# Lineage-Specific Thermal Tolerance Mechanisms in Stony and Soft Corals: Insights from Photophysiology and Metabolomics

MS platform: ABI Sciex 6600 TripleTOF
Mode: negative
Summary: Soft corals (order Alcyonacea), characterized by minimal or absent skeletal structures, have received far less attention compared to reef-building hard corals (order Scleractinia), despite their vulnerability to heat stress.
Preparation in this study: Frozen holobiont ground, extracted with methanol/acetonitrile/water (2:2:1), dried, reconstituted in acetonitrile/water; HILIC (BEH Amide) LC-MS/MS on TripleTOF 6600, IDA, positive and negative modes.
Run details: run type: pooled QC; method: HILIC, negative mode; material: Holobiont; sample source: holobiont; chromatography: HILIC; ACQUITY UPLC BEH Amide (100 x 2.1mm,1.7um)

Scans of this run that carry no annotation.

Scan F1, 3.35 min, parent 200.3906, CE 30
 ProductMz  Abundance
=====================
    61.988        999

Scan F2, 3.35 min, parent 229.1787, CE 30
 ProductMz  Abundance
=====================
    44.996        999

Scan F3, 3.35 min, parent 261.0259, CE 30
 ProductMz  Abundance
=====================
    96.959        999
   157.024        270
    70.029        235
   124.047        144
   101.024        130
   158.996        109
   139.068        102
   124.036         48
    59.015         33

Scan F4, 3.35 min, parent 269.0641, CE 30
 ProductMz  Abundance
=====================
    61.989        999
   179.104        679
   207.104        438
    59.012        312
    97.983        201

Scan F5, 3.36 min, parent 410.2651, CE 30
 ProductMz  Abundance
=====================
   410.266        999
   140.014        106

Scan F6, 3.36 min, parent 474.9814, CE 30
 ProductMz  Abundance
=====================
   316.997        999
   332.975        256

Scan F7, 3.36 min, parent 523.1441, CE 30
 ProductMz  Abundance
=====================
   148.006        999
    70.029         99
   120.013         49
   273.042         24

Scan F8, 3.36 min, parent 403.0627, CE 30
 ProductMz  Abundance
=====================
   226.002        999
   269.007        469
   225.018        207
   208.989        123
   250.995        121
   245.083         64
   324.877         53
   261.011         47
   197.963         41
   260.960         28

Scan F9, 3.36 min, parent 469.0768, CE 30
 ProductMz  Abundance
=====================
   210.023        999
   327.063        354
   321.055        351
   381.073        287
   335.017        269
   337.058        180
   298.989        169
    83.012        134
    41.998        127
    61.990        116

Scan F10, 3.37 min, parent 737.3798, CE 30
 ProductMz  Abundance
=====================
   397.132        999
   677.367        459
   415.140        290
   279.229        156
   737.379        155
   617.020         51
   398.142         41
   235.079         40
   179.056         28

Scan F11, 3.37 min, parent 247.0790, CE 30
 ProductMz  Abundance
=====================
    41.999        999
   124.019        715

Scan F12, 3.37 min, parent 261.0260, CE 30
 ProductMz  Abundance
=====================
    96.960        999
   157.016        535
   124.035        476
   122.032        472
    61.993         84
